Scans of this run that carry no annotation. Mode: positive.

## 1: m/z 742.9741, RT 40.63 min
619.978 100, 537.925 77, 184.109 52, 510.846 45, 495.865 30, 453.752 25, 468.837 23, 467.784 21, 411.860 19, 426.991 18, 577.766 14, 524.905 13, 700.891 10, 590.994 9, 513.921 8, 538.329 8, 425.876 8, 398.381 8

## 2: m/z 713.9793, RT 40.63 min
369.447 100, 161.155 14, 147.095 13, 135.060 8, 243.245 7, 109.070 7, 175.109 6, 467.879 6, 425.872 6, 95.059 6, 189.166 5, 510.002 5, 578.025 5, 259.225 5, 257.296 4, 203.231 4, 81.042 4, 482.855 4

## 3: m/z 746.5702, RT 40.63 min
184.134 100, 286.255 17, 185.013 3, 622.523 3, 605.663 3, 85.988 2

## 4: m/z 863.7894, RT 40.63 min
863.782 100, 603.590 21, 561.532 13, 719.142 12, 105.099 9, 845.575 9, 268.823 8, 430.072 8, 503.038 7, 537.698 7, 466.569 7, 97.117 7, 151.115 7, 583.506 7, 149.044 7, 621.483 6, 183.863 6, 804.733 6

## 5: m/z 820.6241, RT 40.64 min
523.593 100, 547.534 92, 575.590 75, 549.539 22, 521.629 13, 81.086 9, 211.240 7, 123.154 6, 263.295 6, 83.115 5, 239.231 5, 97.114 5, 85.111 4, 71.083 4, 577.442 4, 137.149 3, 603.627 3, 313.389 3

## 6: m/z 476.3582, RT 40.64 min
239.033 100, 225.024 93, 298.994 81, 221.067 79, 369.089 77, 295.089 69, 148.966 54, 167.016 46, 381.269 22, 281.049 19, 73.059 15, 313.029 14, 227.036 13, 355.058 7, 91.063 6, 339.143 5, 117.098 5, 284.761 4

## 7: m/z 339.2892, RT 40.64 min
68.970 100, 97.131 83, 83.106 76, 111.135 60, 283.140 56, 322.090 48, 109.135 44, 304.320 43, 71.051 42, 95.102 42, 81.043 42, 121.126 37, 85.096 35, 54.986 33, 112.076 31, 100.013 26, 107.031 26, 69.946 24

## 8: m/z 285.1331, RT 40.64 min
57.052 100, 99.032 87, 269.073 82, 143.006 62, 142.096 57, 71.074 54, 109.086 42, 144.016 41, 54.980 40, 80.998 40, 95.038 40, 267.025 38, 68.969 32, 62.923 31, 88.015 30, 121.061 28, 243.049 26, 88.971 25

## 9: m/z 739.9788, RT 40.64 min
184.122 100, 535.905 26, 508.849 19, 185.018 14, 480.805 10, 494.002 10, 451.857 9, 576.189 9, 618.237 9, 534.732 8, 558.823 8, 450.816 7, 705.396 7, 493.333 7, 468.050 6, 617.891 6, 95.118 6, 495.876 6

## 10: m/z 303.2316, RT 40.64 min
98.965 100, 100.079 64, 285.108 58, 121.131 55, 257.183 47, 134.995 46, 109.106 44, 149.078 39, 80.986 38, 200.990 32, 137.116 28, 72.885 28, 213.256 27, 94.977 26, 175.060 25, 164.963 22, 214.975 20, 123.042 20

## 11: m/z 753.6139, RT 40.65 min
184.087 100, 185.062 28, 186.038 11, 570.587 7, 86.024 4

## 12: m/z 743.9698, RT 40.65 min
286.347 100, 184.052 81, 540.856 53, 498.783 51, 622.843 46, 471.822 29, 456.779 27, 513.984 24, 470.826 23, 414.661 23, 527.923 16, 580.783 16, 429.694 16, 541.321 11, 469.838 11, 621.860 10, 539.018 10, 442.791 9

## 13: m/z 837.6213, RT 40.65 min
184.086 100, 778.626 27, 654.685 27, 184.949 12, 86.016 7, 146.979 5, 125.033 3, 186.076 2

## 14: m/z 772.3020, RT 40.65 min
184.031 100, 239.013 24, 221.052 24, 225.035 23, 295.150 15, 489.880 14, 299.053 13, 149.019 13, 506.997 11, 167.043 9, 380.737 8, 711.914 7, 369.006 7, 464.865 7, 575.009 6, 728.343 5, 539.062 4, 510.835 4

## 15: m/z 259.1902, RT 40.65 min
123.123 100, 147.119 77, 99.086 46, 175.075 39, 54.942 36, 101.139 35, 119.087 33, 120.928 33, 111.029 31, 107.019 29, 157.006 28, 83.054 25, 217.147 25, 56.963 22, 240.907 22, 241.258 20, 58.004 19, 203.065 19

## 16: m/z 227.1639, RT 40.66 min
54.971 100, 83.094 51, 72.994 19, 100.048 6, 69.094 4, 209.103 3, 56.932 3, 95.097 2, 121.131 2, 107.034 2, 109.107 2

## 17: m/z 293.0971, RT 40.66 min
123.065 100, 101.045 77, 148.943 32, 57.051 18, 58.916 13, 237.021 9, 197.033 9, 180.967 7, 233.062 7, 109.084 6, 95.073 6, 81.101 6, 209.010 6, 71.077 6, 275.170 5, 250.945 5, 135.177 5, 83.015 4

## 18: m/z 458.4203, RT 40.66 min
127.077 100, 203.114 59, 308.363 57, 199.076 49, 180.968 31, 202.136 20, 109.116 19, 71.047 16, 356.854 14, 153.084 12, 73.935 12, 359.224 11, 308.876 10, 120.986 8, 430.293 8, 402.305 7, 133.054 7, 123.060 6

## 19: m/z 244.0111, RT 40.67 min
83.090 100, 54.945 74, 72.975 25, 159.937 21, 216.147 8, 188.031 7, 169.992 6, 112.002 6, 57.030 5, 97.096 5, 135.129 5, 129.987 4, 158.046 4, 227.065 4, 148.029 4, 213.823 4, 142.014 4, 180.144 3

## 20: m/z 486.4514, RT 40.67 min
59.969 100, 88.094 17, 402.763 10, 102.112 10, 426.216 9, 468.290 8, 283.927 7, 294.992 6, 123.156 6, 374.348 5, 202.083 5, 385.945 5, 401.858 5, 444.989 5, 359.153 5, 377.932 4, 435.814 4, 430.804 4

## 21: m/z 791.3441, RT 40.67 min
184.071 100, 315.297 32, 314.252 18, 775.337 14, 86.095 8, 651.445 7, 519.519 5, 521.411 4, 521.742 4, 547.494 4, 575.596 4, 465.252 3, 95.064 3, 774.985 3, 495.374 3, 147.021 2, 302.313 2, 549.484 2

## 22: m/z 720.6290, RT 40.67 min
73.997 100, 184.078 85, 352.186 23, 351.029 20, 351.371 13, 185.081 4, 661.062 3, 369.354 3, 370.428 3, 596.530 2

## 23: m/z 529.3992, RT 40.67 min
184.109 100, 369.285 58, 184.975 32, 512.237 23, 105.146 17, 59.947 10, 243.041 7, 56.895 7, 476.504 7, 513.350 6, 512.626 6, 80.997 5, 259.076 5, 103.102 5, 515.290 5, 85.027 4, 367.350 4, 369.787 4

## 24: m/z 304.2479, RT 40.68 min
111.048 100, 69.048 41, 112.956 12, 199.199 10, 99.025 9, 215.230 6, 83.020 5, 81.081 5, 142.034 3, 242.013 3, 159.976 3, 244.169 3, 71.055 3, 109.067 3, 218.904 3, 72.936 3, 137.087 3, 141.098 3

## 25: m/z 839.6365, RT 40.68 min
184.106 100, 185.048 13, 86.043 4, 780.608 3, 633.710 3, 266.316 2, 94.962 2, 449.503 2, 754.402 2

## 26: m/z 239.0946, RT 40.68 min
222.024 100, 142.021 41, 158.074 34, 73.087 32, 44.962 32, 152.056 32, 97.045 30, 92.108 28, 90.968 27, 183.855 23, 89.026 23, 110.994 22, 198.115 22, 81.086 22, 106.084 21, 56.915 19, 58.026 19, 103.010 18

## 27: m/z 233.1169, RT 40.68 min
56.938 100, 177.097 48, 215.088 43, 58.968 37, 159.103 35, 121.109 34, 95.051 29, 81.082 26, 68.897 26, 135.031 23, 105.034 22, 217.156 21, 66.959 20, 178.063 20, 109.132 19, 130.938 19, 83.038 18, 93.098 18

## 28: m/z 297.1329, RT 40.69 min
227.006 100, 225.043 35, 57.046 30, 73.032 24, 54.912 24, 282.895 22, 225.950 19, 91.025 18, 228.943 14, 81.020 12, 69.011 12, 280.991 11, 71.080 11, 95.055 10, 83.041 10, 121.101 10, 111.093 9, 109.141 8

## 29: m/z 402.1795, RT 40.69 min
98.995 100, 226.032 76, 296.070 72, 225.063 68, 300.030 46, 240.091 42, 222.116 41, 239.131 38, 99.978 35, 221.007 33, 171.186 30, 148.963 26, 295.078 22, 313.911 21, 185.102 16, 228.080 13, 168.041 13, 226.973 13

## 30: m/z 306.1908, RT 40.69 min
99.002 100, 88.078 22, 54.922 15, 111.001 15, 73.085 14, 288.098 13, 56.977 11, 227.145 9, 263.993 9, 108.902 9, 113.098 8, 171.189 6, 164.939 5, 149.932 5, 159.008 5, 204.149 5, 122.922 5, 70.957 4

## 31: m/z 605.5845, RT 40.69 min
346.353 100, 570.492 82, 299.122 45, 265.177 24, 95.051 15, 69.047 12, 109.119 12, 563.875 12, 123.082 11, 85.056 10, 81.075 8, 571.079 7, 97.119 7, 135.044 6, 236.061 4, 70.090 4, 93.057 4, 457.807 4

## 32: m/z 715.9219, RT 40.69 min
384.746 100, 510.921 99, 426.761 87, 468.875 75, 370.377 71, 578.944 61, 369.315 56, 605.999 47, 514.844 39, 542.870 38, 356.772 34, 483.952 33, 399.724 33, 591.985 24, 564.864 23, 400.745 21, 563.940 17, 441.949 15

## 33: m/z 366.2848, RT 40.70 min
101.063 100, 88.073 45, 115.130 43, 331.389 34, 99.049 33, 56.989 31, 205.233 28, 149.121 27, 95.048 26, 349.220 25, 157.196 25, 97.071 25, 69.034 24, 306.260 24, 198.936 22, 142.101 22, 83.052 22, 111.143 21

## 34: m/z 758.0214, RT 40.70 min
183.990 100, 299.115 43, 358.906 27, 415.050 23, 552.973 19, 355.044 11, 429.016 10, 426.755 10, 280.966 9, 344.952 9, 225.007 9, 503.138 9, 148.992 9, 239.075 9, 166.999 8, 510.936 8, 525.887 8, 468.793 7

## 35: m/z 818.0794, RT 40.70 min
184.061 100, 184.988 36, 553.118 35, 552.767 29, 468.793 20, 557.919 19, 469.137 18, 585.108 17, 484.995 16, 579.899 13, 522.667 12, 525.767 12, 355.028 12, 455.870 12, 510.782 11, 483.793 11, 429.121 11, 689.982 11

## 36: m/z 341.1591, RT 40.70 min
91.004 100, 72.979 98, 99.113 84, 56.909 51, 100.016 45, 74.016 43, 326.080 42, 92.018 37, 71.040 29, 85.097 25, 69.100 18, 81.018 16, 282.185 16, 249.881 16, 97.062 15, 135.180 14, 85.979 14, 83.098 13

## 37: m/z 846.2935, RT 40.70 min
549.536 100, 575.519 79, 573.542 76, 547.538 44, 601.581 31, 81.054 14, 95.112 13, 263.264 8, 109.115 8, 83.028 8, 135.120 7, 123.088 7, 237.147 6, 121.158 6, 97.091 6, 85.084 5, 239.037 5, 576.055 5

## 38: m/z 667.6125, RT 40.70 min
371.288 100, 370.281 98, 372.408 35, 369.373 25, 161.100 13, 162.027 12, 146.942 12, 135.177 11, 95.053 7, 163.080 7, 244.227 7, 175.095 7, 149.034 7, 260.149 6, 166.082 6, 543.376 6, 203.080 6, 245.263 6

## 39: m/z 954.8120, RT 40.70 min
954.815 100, 100.103 58, 83.041 8, 626.543 8, 85.002 6, 223.102 5, 102.079 5, 648.517 5, 224.863 5, 655.938 5, 111.113 5, 716.862 5, 334.024 4, 675.537 4, 649.144 4, 86.009 4, 601.501 4, 533.144 4

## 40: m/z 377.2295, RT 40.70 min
336.107 100, 104.903 26, 360.269 18, 134.979 17, 85.004 16, 334.995 16, 161.886 10, 179.029 10, 121.152 10, 185.123 10, 183.114 10, 94.876 9, 129.011 8, 258.966 7, 124.999 7, 273.958 7, 111.011 7, 58.946 7

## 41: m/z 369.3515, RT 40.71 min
129.052 100, 111.040 77, 147.044 51, 101.077 49, 285.079 48, 73.018 30, 91.090 28, 71.090 26, 357.680 26, 56.968 19, 355.114 19, 149.065 14, 300.995 12, 268.877 9, 166.991 8, 148.079 8, 95.113 7, 162.017 7

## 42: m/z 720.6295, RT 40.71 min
73.986 100, 597.560 35, 184.095 25, 146.920 11, 352.237 5, 75.013 5, 575.490 5, 184.848 4, 369.338 4, 71.003 3, 361.050 3, 598.174 3, 128.996 2, 686.766 2, 578.444 2

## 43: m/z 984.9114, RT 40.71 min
369.365 100, 338.338 94, 321.217 79, 121.058 77, 888.873 70, 837.803 54, 370.663 53, 190.070 53, 216.218 50, 147.089 48, 503.424 45, 339.095 43, 524.339 43, 287.159 40, 634.441 35, 88.074 34, 718.004 33, 575.390 33

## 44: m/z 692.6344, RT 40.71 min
550.979 100, 508.839 44, 466.959 38, 582.999 25, 382.781 20, 523.927 18, 354.887 15, 513.699 15, 439.816 12, 85.057 12, 508.465 10, 424.790 10, 509.812 9, 598.634 9, 482.180 9, 568.516 8, 632.685 7, 674.155 7

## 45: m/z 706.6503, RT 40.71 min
184.099 100, 185.034 18, 456.384 5, 373.006 4, 186.140 4, 429.710 4, 186.971 4, 124.915 3, 269.318 3, 540.900 3, 688.797 3, 499.302 3, 271.207 3, 152.048 2, 623.106 2, 575.228 2, 670.963 2, 135.150 2

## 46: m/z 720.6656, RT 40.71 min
74.023 100, 184.098 36, 351.359 6, 351.005 4, 352.116 3, 515.784 3, 386.876 2

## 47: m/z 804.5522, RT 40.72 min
621.533 100, 745.534 41, 551.363 37, 184.039 21, 495.413 18, 146.927 17, 607.492 17, 86.069 10, 439.198 6, 663.295 5, 599.594 5, 607.073 5, 495.018 5, 133.055 3, 551.889 3, 313.089 3, 175.141 3, 622.037 3

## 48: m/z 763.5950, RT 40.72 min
183.993 100, 185.117 36, 186.066 21, 286.151 8, 639.606 5, 746.353 4, 703.621 4, 707.468 4, 745.710 4, 727.693 3, 681.297 3, 123.135 2, 280.207 2, 87.095 2, 332.921 2, 85.115 2, 247.195 2, 272.998 2

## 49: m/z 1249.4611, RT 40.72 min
620.927 100, 538.996 50, 468.987 43, 511.025 30, 452.859 23, 578.909 23, 619.999 21, 612.754 21, 369.249 20, 147.115 18, 611.244 18, 537.799 18, 603.037 17, 712.981 16, 356.710 15, 773.853 15, 621.323 15, 412.761 15

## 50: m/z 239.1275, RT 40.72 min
221.047 100, 91.046 61, 44.936 52, 56.922 42, 73.001 39, 88.980 36, 105.026 35, 95.082 24, 123.018 15, 137.139 14, 183.094 13, 81.101 12, 179.034 12, 162.912 11, 83.023 11, 133.048 11, 164.942 11, 127.110 10

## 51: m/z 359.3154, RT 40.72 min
99.119 100, 100.092 47, 270.063 14, 341.388 7, 81.086 6, 56.934 6, 226.092 3, 72.992 3, 269.018 3, 70.958 3, 238.059 3, 109.036 3, 97.070 2, 341.002 2

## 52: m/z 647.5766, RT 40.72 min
81.065 100, 535.285 77, 95.123 68, 369.265 66, 108.990 57, 359.230 56, 189.173 49, 371.252 48, 175.075 40, 629.506 39, 121.063 39, 147.038 38, 133.169 32, 172.999 32, 367.284 31, 163.128 28, 259.305 28, 577.649 27

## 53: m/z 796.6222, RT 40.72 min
184.056 100, 185.122 11, 86.082 5, 524.526 5, 125.071 3, 712.871 2

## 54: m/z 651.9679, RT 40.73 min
551.982 100, 524.854 44, 509.867 44, 467.794 35, 583.992 30, 425.651 27, 383.838 24, 264.177 16, 482.850 16, 355.854 10, 552.466 9, 541.864 8, 510.287 7, 525.342 7, 426.064 6, 440.773 6, 483.285 5, 398.737 5

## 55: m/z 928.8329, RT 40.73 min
928.837 100, 648.555 7, 624.371 7, 646.443 5, 597.595 4, 264.161 3, 82.931 3, 91.079 3, 339.239 3, 184.090 2, 611.448 2, 306.307 2, 599.699 2, 483.257 2, 623.528 2, 625.572 2, 869.835 2, 599.060 2

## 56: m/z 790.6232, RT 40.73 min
184.056 100, 185.056 28, 186.038 7, 86.090 5, 607.406 4, 124.989 3, 142.139 3, 731.234 2

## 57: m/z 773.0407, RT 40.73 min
507.973 100, 238.989 90, 221.153 72, 224.926 66, 575.915 63, 712.972 58, 184.032 58, 511.818 51, 240.018 50, 602.974 47, 423.760 42, 149.043 41, 222.154 38, 466.079 37, 353.819 33, 298.992 33, 313.060 31, 465.712 31

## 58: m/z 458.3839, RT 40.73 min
127.091 100, 203.148 53, 181.071 46, 199.161 34, 308.036 27, 184.997 21, 123.114 18, 109.076 16, 153.043 15, 202.118 15, 133.126 14, 138.922 13, 402.074 8, 102.045 7, 81.025 6, 416.401 6, 121.077 6, 225.104 6

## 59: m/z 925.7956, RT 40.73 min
81.063 100, 95.056 88, 602.572 88, 603.543 80, 628.598 72, 601.612 66, 337.388 52, 626.685 47, 123.129 46, 121.032 43, 159.139 40, 599.620 39, 577.554 37, 626.314 36, 107.089 36, 135.129 35, 161.159 30, 111.044 30

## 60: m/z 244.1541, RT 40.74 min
83.113 100, 54.935 80, 73.007 32, 159.964 19, 216.097 19, 226.179 9, 129.950 7, 136.114 6, 81.095 5, 111.913 5, 58.000 4, 133.994 4, 57.039 4, 162.069 4, 188.118 4, 158.055 4, 95.126 4, 202.103 3

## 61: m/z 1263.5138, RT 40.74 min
356.796 100, 595.024 84, 355.764 58, 109.036 55, 697.133 52, 369.403 46, 589.093 42, 678.977 37, 147.084 36, 775.386 32, 510.834 30, 634.803 30, 121.092 30, 639.044 28, 494.916 28, 509.813 28, 95.126 27, 119.097 27

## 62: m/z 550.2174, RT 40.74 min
384.826 100, 426.845 69, 468.884 38, 239.148 11, 510.837 10, 241.083 10, 222.088 8, 240.099 8, 497.289 7, 221.010 7, 511.142 6, 225.989 4, 227.034 4, 302.130 4, 242.116 4, 383.935 4, 148.945 4, 372.109 4

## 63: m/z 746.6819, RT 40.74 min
184.089 100, 100.096 14, 605.511 7, 185.134 5, 622.563 4, 86.090 3, 514.903 3, 83.106 2

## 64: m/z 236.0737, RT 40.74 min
219.078 100, 140.933 60, 95.021 55, 57.014 42, 180.122 23, 179.029 14, 57.990 12, 104.020 12, 55.992 9, 76.999 8, 104.950 8, 133.079 7, 58.963 5, 218.276 5, 106.967 4, 134.989 4, 109.032 4, 86.922 4

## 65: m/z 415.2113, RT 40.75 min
119.095 100, 120.150 66, 345.967 11, 111.118 8, 91.051 8, 150.986 5, 73.084 4, 128.912 4, 74.039 4, 201.949 4, 80.986 3, 97.118 3, 136.105 3, 279.252 2, 192.060 2, 56.968 2, 135.028 2

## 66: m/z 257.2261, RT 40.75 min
56.964 100, 147.153 96, 161.071 86, 80.994 83, 109.119 79, 175.063 67, 135.145 64, 201.224 56, 69.011 55, 183.060 55, 71.061 50, 149.110 47, 105.080 47, 133.015 46, 173.050 46, 121.067 46, 123.033 44, 55.013 39

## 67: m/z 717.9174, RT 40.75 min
184.093 100, 428.767 95, 512.942 91, 386.935 62, 523.769 60, 608.182 54, 470.744 46, 580.865 40, 581.172 36, 442.851 34, 485.716 34, 469.966 32, 495.949 32, 593.864 30, 566.846 29, 516.889 28, 484.801 26, 544.927 26

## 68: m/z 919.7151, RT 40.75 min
651.426 100, 651.767 79, 305.927 65, 639.732 65, 575.591 59, 680.351 51, 775.806 51, 761.524 38, 391.816 37, 873.788 35, 447.663 35, 355.012 33, 834.378 32, 309.333 32, 718.511 32, 571.511 31, 797.469 29, 764.251 29

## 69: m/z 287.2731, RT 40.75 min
68.980 100, 269.156 89, 95.034 87, 99.009 81, 111.011 77, 175.186 74, 133.113 67, 147.029 67, 161.094 66, 56.959 63, 135.155 60, 123.088 57, 109.106 56, 81.022 52, 83.116 46, 121.112 45, 93.099 41, 107.021 40

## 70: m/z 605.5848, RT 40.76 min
571.590 100, 347.268 77, 299.237 59, 300.345 49, 346.269 36, 265.260 15, 85.047 14, 66.923 12, 83.021 11, 68.927 11, 523.787 10, 565.063 9, 399.161 9, 570.648 9, 102.105 9, 111.110 8, 71.101 8, 356.972 7

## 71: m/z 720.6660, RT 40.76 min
73.997 100, 184.007 69, 597.453 19, 146.901 17, 575.532 15, 185.016 12, 75.011 7, 95.033 7, 597.872 6, 468.926 4, 685.494 3, 661.643 3, 189.075 3, 567.637 3, 83.022 3, 672.038 3, 484.435 3, 360.272 3

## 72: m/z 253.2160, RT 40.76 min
98.939 100, 197.111 92, 56.957 83, 141.050 73, 229.002 52, 109.133 45, 95.048 40, 123.012 37, 179.082 34, 83.077 30, 80.997 29, 68.991 27, 211.106 25, 120.982 24, 85.102 24, 66.950 22, 97.091 21, 150.999 21

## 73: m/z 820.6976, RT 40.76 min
547.534 100, 523.555 82, 575.558 77, 549.506 45, 521.526 36, 95.054 16, 577.522 15, 184.084 13, 81.036 13, 109.081 11, 820.703 9, 239.214 7, 83.083 7, 263.222 7, 211.169 6, 97.085 6, 85.087 6, 121.114 5

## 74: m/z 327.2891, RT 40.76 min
98.993 100, 232.991 34, 250.932 16, 152.948 16, 95.003 16, 56.936 15, 175.058 10, 229.012 8, 228.001 8, 136.940 7, 109.078 7, 71.037 6, 83.087 6, 121.071 6, 309.117 5, 81.077 5, 67.060 5, 116.948 5

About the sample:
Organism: Homo sapiens
Instrument: Orbitrap Eclipse
Method: MS/MS in quadrupole linear ion trap
Material: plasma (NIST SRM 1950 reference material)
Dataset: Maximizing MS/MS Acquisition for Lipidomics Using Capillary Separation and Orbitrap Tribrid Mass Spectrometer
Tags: lipidomics, nanoLC, tribrid instrument
